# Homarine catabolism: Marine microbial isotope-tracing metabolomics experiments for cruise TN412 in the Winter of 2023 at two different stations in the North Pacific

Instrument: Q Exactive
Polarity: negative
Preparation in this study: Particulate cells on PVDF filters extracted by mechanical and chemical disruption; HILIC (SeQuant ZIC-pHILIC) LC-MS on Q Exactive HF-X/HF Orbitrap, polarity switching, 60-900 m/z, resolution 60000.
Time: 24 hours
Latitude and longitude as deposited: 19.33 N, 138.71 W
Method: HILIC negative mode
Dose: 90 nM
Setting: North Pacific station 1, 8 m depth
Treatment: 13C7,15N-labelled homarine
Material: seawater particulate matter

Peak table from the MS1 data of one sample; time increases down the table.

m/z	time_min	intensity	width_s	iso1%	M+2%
158.844	9.61	1.5e5	17	-	-
92.049	9.61	1.1e5	34	-	-
198.798	9.61	1.0e5	28	-	-
78.881	9.61	6.7e4	6	-	-
292.005	9.63	9.8e4	22	-	-
80.877	9.63	9.0e4	9	-	-
78.954	9.63	5.5e4	6	-	-
117.091	9.65	1.3e5	122	-	-
226.965	9.65	6.7e4	19	-	-
222.765	9.65	5.9e4	28	-	-
123.851	9.65	4.3e4	12	-	-
322.727	9.66	1.2e5	17	-	-
320.729	9.66	1.1e5	16	-	-
290.007	9.66	8.1e4	17	-	-
160.842	9.68	2.6e5	20	-	-
180.841	9.68	1.8e5	25	-	-
155.001	9.68	1.7e5	8	-	-
162.840	9.68	1.3e5	20	-	-
386.641	9.68	6.6e4	10	-	-
151.039	9.68	5.9e4	43	-	-
175.871	9.68	5.9e4	10	-	-
61.001	9.69	4.3e5	30	-	-
151.060	9.69	1.5e5	10	-	-
61.027	9.69	7.3e4	33	-	-
179.867	9.69	5.9e4	10	-	-
200.796	9.69	5.5e4	17	-	-
177.869	9.71	9.8e4	14	-	-
141.922	9.71	6.2e4	16	-	-
366.645	9.71	5.5e4	10	-	-
268.732	9.72	1.9e5	14	-	-
213.073	9.72	1.7e5	14	-	-
196.801	9.72	6.0e4	13	-	-
384.643	9.72	5.9e4	9	-	-
267.735	9.74	1.2e5	15	-	-
310.675	9.74	1.1e5	34	-	-
303.682	9.74	1.1e5	25	-	-
298.686	9.74	1.1e5	5	-	-
252.884	9.74	1.1e5	16	-	-
254.882	9.74	1.0e5	21	-	-
80.902	9.74	8.5e4	17	-	-
78.905	9.74	6.6e4	18	-	-
101.060	9.75	2.1e5	206	-	-
61.001	9.75	1.5e5	13	-	-
346.709	9.75	1.0e5	9	-	-
202.820	9.77	1.0e5	20	-	-
348.707	9.77	6.8e4	16	-	-
136.909	9.77	6.6e4	21	-	-
178.843	9.79	1.6e5	22	-	-
183.067	9.79	1.2e5	21	-	-
260.811	9.79	1.0e5	19	-	-
198.824	9.79	9.6e4	19	-	-
61.998	9.80	1.5e5	69	-	-
258.814	9.80	1.2e5	21	-	-
117.045	9.80	7.7e4	23	-	-
304.729	9.80	7.6e4	18	-	-
302.731	9.80	6.3e4	9	-	-
110.043	9.82	1.4e5	16	-	-
210.059	9.82	9.1e4	33	-	-
220.894	9.82	6.6e4	16	-	-
216.898	9.82	6.3e4	27	-	-
96.911	9.82	6.1e4	15	-	-
93.028	9.82	4.4e4	7	-	-
91.021	9.83	2.7e5	61	-	-
300.685	9.83	2.6e5	36	-	-
61.017	9.83	2.5e5	12	-	-
157.015	9.83	2.3e5	272	-	-
218.896	9.83	1.2e5	27	-	-
307.679	9.83	1.0e5	16	-	-
196.897	9.83	6.7e4	7	-	-
356.876	9.85	6.6e4	7	-	-
205.073	9.85	4.9e4	22	-	-
150.066	9.86	4.6e5	16	-	-
157.051	9.86	4.5e5	31	10	-
159.067	9.86	4.4e5	27	-	-
110.035	9.86	4.0e5	14	-	-
95.024	9.86	3.9e5	11	-	-
124.051	9.86	3.8e5	23	-	-
147.067	9.86	3.7e5	17	-	-
107.024	9.86	3.6e5	17	-	-
144.056	9.86	3.2e5	28	-	-
111.055	9.86	3.2e5	16	-	-
146.071	9.86	2.7e5	28	-	-
177.078	9.86	2.6e5	25	-	-
116.024	9.86	2.3e5	18	-	-
173.083	9.86	2.3e5	30	-	-
97.040	9.86	2.3e5	20	-	-
121.040	9.86	2.3e5	31	-	-
187.062	9.86	2.0e5	21	-	-
198.078	9.86	2.0e5	31	-	-
108.056	9.86	1.9e5	7	-	-
160.051	9.86	1.7e5	31	-	-
156.056	9.86	1.7e5	5	-	-
119.060	9.86	1.7e5	29	-	-
99.019	9.86	1.5e5	16	-	-
135.067	9.86	1.5e5	7	-	-
166.062	9.86	1.3e5	9	-	-
135.055	9.86	1.3e5	29	-	-
210.078	9.86	1.3e5	17	-	-
174.078	9.86	1.3e5	16	-	-
165.077	9.86	1.3e5	19	-	-
225.089	9.86	1.2e5	28	-	-
162.078	9.86	1.1e5	30	-	-
164.082	9.86	1.1e5	14	-	-
113.035	9.86	1.1e5	16	-	-
188.093	9.86	9.6e4	19	-	-
178.062	9.86	9.2e4	12	-	-
139.050	9.86	9.2e4	7	-	-
358.874	9.86	9.2e4	6	-	-
138.030	9.86	9.0e4	28	-	-
226.054	9.86	8.4e4	24	-	-
123.019	9.86	8.3e4	14	-	-
180.077	9.86	7.9e4	8	-	-
199.073	9.86	7.5e4	46	-	-
242.104	9.86	6.7e4	13	-	-
112.039	9.86	6.3e4	23	-	-
243.100	9.86	5.9e4	28	-	-
256.236	9.86	5.1e4	26	-	-
151.050	9.86	5.0e4	20	-	-
115.050	9.86	4.6e4	6	-	-
66.009	9.88	4.8e5	15	-	-
80.964	9.88	4.7e5	185	-	-
186.078	9.88	3.5e5	30	-	-
162.066	9.88	2.8e5	30	-	-
86.024	9.88	2.5e5	42	-	-
138.066	9.88	2.4e5	10	-	-
76.987	9.88	1.7e5	7	-	-
202.073	9.88	1.6e5	29	-	-
160.062	9.88	1.1e5	19	-	-
213.089	9.88	1.1e5	9	-	-
191.093	9.88	1.0e5	9	-	-
188.057	9.88	9.4e4	19	-	-
95.060	9.88	7.2e4	20	-	-
115.039	9.88	6.0e4	44	-	-
212.132	9.88	4.9e4	39	-	-
182.047	9.88	4.3e4	10	-	-
308.676	9.90	4.2e5	35	-	-
305.680	9.90	1.0e5	31	-	-
194.900	9.90	4.3e4	13	-	-
116.958	9.91	6.4e4	19	-	-
71.013	9.93	5.9e4	19	-	-
211.073	9.94	6.2e4	17	-	-
176.057	9.94	5.8e4	21	-	-
148.112	9.94	4.5e4	15	-	-
214.081	9.96	1.7e5	130	-	-
79.029	9.96	1.0e5	15	-	-
100.984	9.98	6.1e4	33	-	-
215.009	9.98	4.5e4	15	-	-
161.082	9.99	2.0e5	7	-	-
190.073	9.99	1.9e5	7	-	-
161.046	9.99	1.8e5	16	-	-
98.035	9.99	1.1e5	21	-	-
92.032	9.99	1.0e5	21	-	-
147.030	9.99	9.8e4	8	-	-
84.044	9.99	7.8e4	21	-	-
239.105	9.99	7.3e4	28	-	-
84.027	9.99	7.3e4	14	-	-
200.057	9.99	6.9e4	31	-	-
256.947	9.99	6.8e4	22	-	-
72.008	9.99	6.5e4	48	-	-
230.105	9.99	6.2e4	22	-	-
255.100	9.99	5.2e4	20	-	-
108.044	9.99	5.1e4	9	-	-
229.084	9.99	4.6e4	7	-	-
132.019	9.99	4.4e4	7	-	-
119.024	10.01	1.5e5	35	-	-
135.970	10.01	4.3e4	5	-	-
214.081	10.02	1.7e5	34	-	-
116.927	10.02	6.7e4	24	-	-
191.975	10.02	6.6e4	19	-	-
198.956	10.02	5.0e4	18	-	-
149.082	10.02	4.3e4	19	-	-
90.970	10.04	2.0e5	85	-	-
190.974	10.04	1.3e5	24	-	-
172.957	10.04	5.2e4	18	-	-
61.017	10.05	1.5e5	19	-	-
268.071	10.05	5.6e4	19	-	-
90.009	10.07	3.9e5	36	-	-
175.062	10.07	3.0e5	29	-	-
75.993	10.07	1.8e5	72	-	-
158.072	10.07	1.1e5	20	-	-
203.093	10.07	8.7e4	25	-	-
172.051	10.07	6.0e4	11	-	-
232.084	10.07	4.6e4	10	-	-
137.054	10.07	4.3e4	17	-	-
132.983	10.08	4.0e5	14	-	-
133.984	10.08	1.1e5	24	-	-
148.961	10.08	5.3e4	23	-	-
283.630	10.08	4.6e4	32	-	-
283.638	10.08	4.2e4	47	-	-
140.965	10.10	1.2e5	19	-	-
134.981	10.10	1.0e5	30	-	-
180.957	10.10	5.6e4	18	-	-
122.054	10.10	4.7e4	9	-	-
253.093	10.11	1.2e5	11	-	-
172.976	10.11	8.2e4	19	-	-
156.939	10.11	5.5e4	23	-	-
103.998	10.13	8.4e4	34	-	-
176.082	10.13	8.1e4	28	-	-
134.960	10.13	6.9e4	28	-	-
264.727	10.13	5.5e4	9	-	-
